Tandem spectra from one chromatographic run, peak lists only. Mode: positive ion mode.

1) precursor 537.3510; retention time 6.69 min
MZ 114.0881 INT 472
MZ 114.0956 INT 999
MZ 133.0872 INT 194
MZ 183.1488 INT 203
MZ 196.1727 INT 347
MZ 227.1814 INT 234
MZ 253.1251 INT 216
MZ 258.1748 INT 221
MZ 266.2152 INT 194
MZ 302.1427 INT 269
MZ 310.8864 INT 221
MZ 324.7732 INT 336
MZ 341.2564 INT 247
MZ 363.7824 INT 601
MZ 379.2794 INT 194
MZ 379.7747 INT 530
MZ 386.3130 INT 194
MZ 408.2982 INT 278
MZ 435.2682 INT 296
MZ 436.8047 INT 243
MZ 436.8368 INT 429
MZ 437.3225 INT 199
MZ 437.8524 INT 199
MZ 455.3522 INT 499
MZ 464.8586 INT 614
MZ 478.3593 INT 371
MZ 496.1880 INT 331
MZ 503.2938 INT 243

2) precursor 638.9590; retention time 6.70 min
MZ 114.0913 INT 426
MZ 114.0971 INT 281
MZ 228.1645 INT 183
MZ 245.1900 INT 263
MZ 324.7584 INT 214
MZ 341.2492 INT 394
MZ 392.7596 INT 272
MZ 425.3273 INT 192
MZ 426.2151 INT 205
MZ 445.8840 INT 278
MZ 455.3342 INT 196
MZ 472.8727 INT 662
MZ 473.3703 INT 217
MZ 481.8705 INT 423
MZ 482.3557 INT 199
MZ 510.3941 INT 241
MZ 538.4103 INT 733
MZ 538.9073 INT 250
MZ 539.3972 INT 205
MZ 566.4382 INT 205
MZ 566.9554 INT 568
MZ 573.4288 INT 244
MZ 574.4285 INT 192
MZ 595.3831 INT 284
MZ 599.7188 INT 284
MZ 621.2703 INT 247
MZ 629.9744 INT 449
MZ 630.4729 INT 999

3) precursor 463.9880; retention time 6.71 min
MZ 100.1168 INT 168
MZ 114.0926 INT 999
MZ 114.1172 INT 126
MZ 115.0822 INT 160
MZ 165.1617 INT 123
MZ 182.1618 INT 171
MZ 196.1699 INT 180
MZ 201.1724 INT 188
MZ 227.1761 INT 305
MZ 230.2342 INT 174
MZ 244.1624 INT 243
MZ 260.7229 INT 220
MZ 261.1219 INT 294
MZ 266.2224 INT 291
MZ 296.2562 INT 231
MZ 304.7729 INT 180
MZ 312.0242 INT 171
MZ 322.2599 INT 200
MZ 324.7609 INT 177
MZ 327.1768 INT 146
MZ 348.9524 INT 143
MZ 381.2998 INT 128
MZ 396.3206 INT 223
MZ 407.1345 INT 233
MZ 423.0729 INT 166
MZ 436.3205 INT 357
MZ 446.3352 INT 254
MZ 447.3406 INT 148

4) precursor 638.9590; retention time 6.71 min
MZ 114.0922 INT 828
MZ 157.0025 INT 735
MZ 228.1606 INT 297
MZ 341.2389 INT 326
MZ 341.2597 INT 341
MZ 360.2891 INT 491
MZ 379.3112 INT 630
MZ 392.2928 INT 422
MZ 397.3170 INT 433
MZ 409.3253 INT 390
MZ 414.3424 INT 278
MZ 425.3286 INT 304
MZ 431.2465 INT 374
MZ 466.3658 INT 278
MZ 482.3687 INT 336
MZ 507.8731 INT 304
MZ 516.4010 INT 278
MZ 516.8760 INT 288
MZ 538.4121 INT 756
MZ 538.9109 INT 999
MZ 547.9347 INT 272
MZ 566.9381 INT 702
MZ 566.9595 INT 267
MZ 580.1171 INT 272
MZ 623.4600 INT 326
MZ 629.9623 INT 593
MZ 629.9882 INT 965
MZ 630.4708 INT 956

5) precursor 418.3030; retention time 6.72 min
MZ 100.1119 INT 70
MZ 112.1110 INT 216
MZ 114.0915 INT 420
MZ 114.0997 INT 242
MZ 133.1047 INT 107
MZ 138.1087 INT 77
MZ 142.1243 INT 999
MZ 151.1163 INT 79
MZ 175.1458 INT 83
MZ 181.1333 INT 66
MZ 184.1733 INT 120
MZ 196.1690 INT 79
MZ 203.1829 INT 68
MZ 209.1715 INT 120
MZ 210.1528 INT 97
MZ 213.2026 INT 87
MZ 222.1553 INT 90
MZ 259.2145 INT 84
MZ 266.2128 INT 95
MZ 276.7310 INT 69
MZ 277.2180 INT 164
MZ 278.2355 INT 75
MZ 295.2177 INT 66
MZ 318.2449 INT 90
MZ 336.2685 INT 157
MZ 377.2275 INT 101
MZ 400.3172 INT 98
MZ 414.3461 INT 88

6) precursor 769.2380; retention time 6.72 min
MZ 213.1204 INT 152
MZ 354.1903 INT 108
MZ 365.2319 INT 188
MZ 385.1430 INT 85
MZ 407.1086 INT 875
MZ 407.1224 INT 733
MZ 408.1075 INT 122
MZ 409.0999 INT 82
MZ 409.1155 INT 102
MZ 422.9195 INT 156
MZ 517.7704 INT 85
MZ 544.5469 INT 80
MZ 569.3594 INT 94
MZ 569.6993 INT 145
MZ 573.2227 INT 168
MZ 588.8016 INT 94
MZ 593.3438 INT 82
MZ 605.0916 INT 97
MZ 620.6530 INT 171
MZ 629.1740 INT 97
MZ 663.3487 INT 125
MZ 687.1502 INT 240
MZ 687.1797 INT 183
MZ 688.1504 INT 158
MZ 688.1710 INT 118
MZ 754.1224 INT 94
MZ 758.3239 INT 122
MZ 769.2404 INT 999

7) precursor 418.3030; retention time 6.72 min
MZ 96.0866 INT 170
MZ 100.1122 INT 144
MZ 112.1139 INT 169
MZ 114.0864 INT 274
MZ 114.0946 INT 685
MZ 121.1047 INT 158
MZ 142.1241 INT 999
MZ 159.0912 INT 141
MZ 166.1269 INT 181
MZ 170.1540 INT 243
MZ 184.1748 INT 313
MZ 187.1458 INT 150
MZ 209.1637 INT 184
MZ 227.1782 INT 204
MZ 259.2086 INT 412
MZ 259.2187 INT 191
MZ 277.2130 INT 262
MZ 279.2035 INT 279
MZ 283.2440 INT 253
MZ 296.2699 INT 236
MZ 297.2595 INT 168
MZ 298.0864 INT 251
MZ 326.2865 INT 250
MZ 336.2594 INT 274
MZ 337.2231 INT 259
MZ 359.2188 INT 144
MZ 389.2538 INT 161
MZ 400.3242 INT 158

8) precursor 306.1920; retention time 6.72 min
MZ 98.0964 INT 296
MZ 105.0685 INT 400
MZ 114.0916 INT 999
MZ 123.0429 INT 269
MZ 133.0753 INT 220
MZ 135.0435 INT 310
MZ 138.1331 INT 289
MZ 141.0753 INT 186
MZ 165.0809 INT 214
MZ 169.0835 INT 227
MZ 175.0761 INT 324
MZ 175.1567 INT 214
MZ 176.1441 INT 283
MZ 182.1605 INT 200
MZ 183.1169 INT 207
MZ 184.1694 INT 466
MZ 185.1010 INT 193
MZ 187.1480 INT 276
MZ 200.1520 INT 303
MZ 207.1207 INT 234
MZ 222.1528 INT 227
MZ 225.1628 INT 207
MZ 236.1443 INT 348
MZ 238.1246 INT 193
MZ 242.1347 INT 289
MZ 277.1754 INT 262
MZ 291.2085 INT 365
MZ 292.0999 INT 193

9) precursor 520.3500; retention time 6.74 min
MZ 107.0540 INT 428
MZ 127.0953 INT 488
MZ 147.0823 INT 512
MZ 189.1336 INT 999
MZ 249.1537 INT 488
MZ 257.2133 INT 500
MZ 277.1331 INT 535
MZ 306.2021 INT 857
MZ 307.1091 INT 488
MZ 307.2341 INT 452
MZ 347.1757 INT 773
MZ 349.1954 INT 654
MZ 363.7823 INT 476
MZ 398.2274 INT 476
MZ 417.3092 INT 559
MZ 426.3724 INT 523
MZ 429.2648 INT 440
MZ 433.2542 INT 713
MZ 439.1374 INT 488
MZ 445.2158 INT 488
MZ 445.8636 INT 547
MZ 465.2288 INT 488
MZ 482.9138 INT 607
MZ 484.2913 INT 440
MZ 503.3114 INT 440
MZ 503.3440 INT 785
MZ 503.4106 INT 428
MZ 505.3868 INT 678

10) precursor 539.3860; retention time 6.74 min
MZ 100.1162 INT 435
MZ 114.0916 INT 999
MZ 114.1004 INT 269
MZ 166.1282 INT 365
MZ 210.1480 INT 236
MZ 213.1928 INT 360
MZ 215.1926 INT 440
MZ 220.1815 INT 242
MZ 248.2370 INT 360
MZ 265.2329 INT 328
MZ 268.2221 INT 295
MZ 304.7569 INT 269
MZ 318.7598 INT 269
MZ 356.2688 INT 338
MZ 381.2963 INT 253
MZ 399.1733 INT 548
MZ 417.8463 INT 242
MZ 424.6749 INT 247
MZ 439.3590 INT 242
MZ 440.8255 INT 360
MZ 446.3696 INT 258
MZ 473.1780 INT 295
MZ 474.3877 INT 295
MZ 477.1739 INT 247
MZ 477.2686 INT 236
MZ 491.2891 INT 247
MZ 522.3749 INT 242
MZ 539.3854 INT 366

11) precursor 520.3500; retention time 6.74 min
MZ 114.0915 INT 611
MZ 125.0977 INT 454
MZ 140.1490 INT 297
MZ 149.0246 INT 272
MZ 156.0656 INT 306
MZ 179.0704 INT 248
MZ 196.1670 INT 256
MZ 198.0484 INT 627
MZ 202.0618 INT 256
MZ 209.2065 INT 338
MZ 212.1330 INT 297
MZ 235.1725 INT 272
MZ 261.1390 INT 330
MZ 269.1635 INT 380
MZ 295.1673 INT 372
MZ 301.1845 INT 289
MZ 307.0997 INT 330
MZ 330.8732 INT 999
MZ 408.2645 INT 450
MZ 437.4564 INT 314
MZ 440.3541 INT 396
MZ 446.3691 INT 306
MZ 460.2235 INT 372
MZ 461.1190 INT 380
MZ 472.3852 INT 413
MZ 488.3994 INT 272
MZ 503.7332 INT 297
MZ 504.1761 INT 281

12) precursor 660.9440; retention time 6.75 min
MZ 144.0762 INT 492
MZ 183.0585 INT 462
MZ 216.1800 INT 552
MZ 234.0727 INT 447
MZ 252.1399 INT 850
MZ 287.1815 INT 820
MZ 318.2457 INT 775
MZ 353.1855 INT 418
MZ 383.1818 INT 701
MZ 395.1694 INT 730
MZ 397.2186 INT 447
MZ 407.1064 INT 626
MZ 453.1760 INT 492
MZ 454.2282 INT 581
MZ 465.3181 INT 432
MZ 498.3016 INT 507
MZ 540.7635 INT 567
MZ 543.3179 INT 999
MZ 568.7566 INT 492
MZ 582.3743 INT 984
MZ 596.2852 INT 925
MZ 601.2911 INT 730
MZ 606.3287 INT 492
MZ 624.7249 INT 462
MZ 626.3724 INT 447
MZ 639.3760 INT 552
MZ 645.9528 INT 462
MZ 652.5057 INT 567

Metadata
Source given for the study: cover crops
Preparation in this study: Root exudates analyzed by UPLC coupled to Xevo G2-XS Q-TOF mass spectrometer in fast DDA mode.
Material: root exudate
Study: CoverCrop RootExudates LCMS/MS DDA
Repository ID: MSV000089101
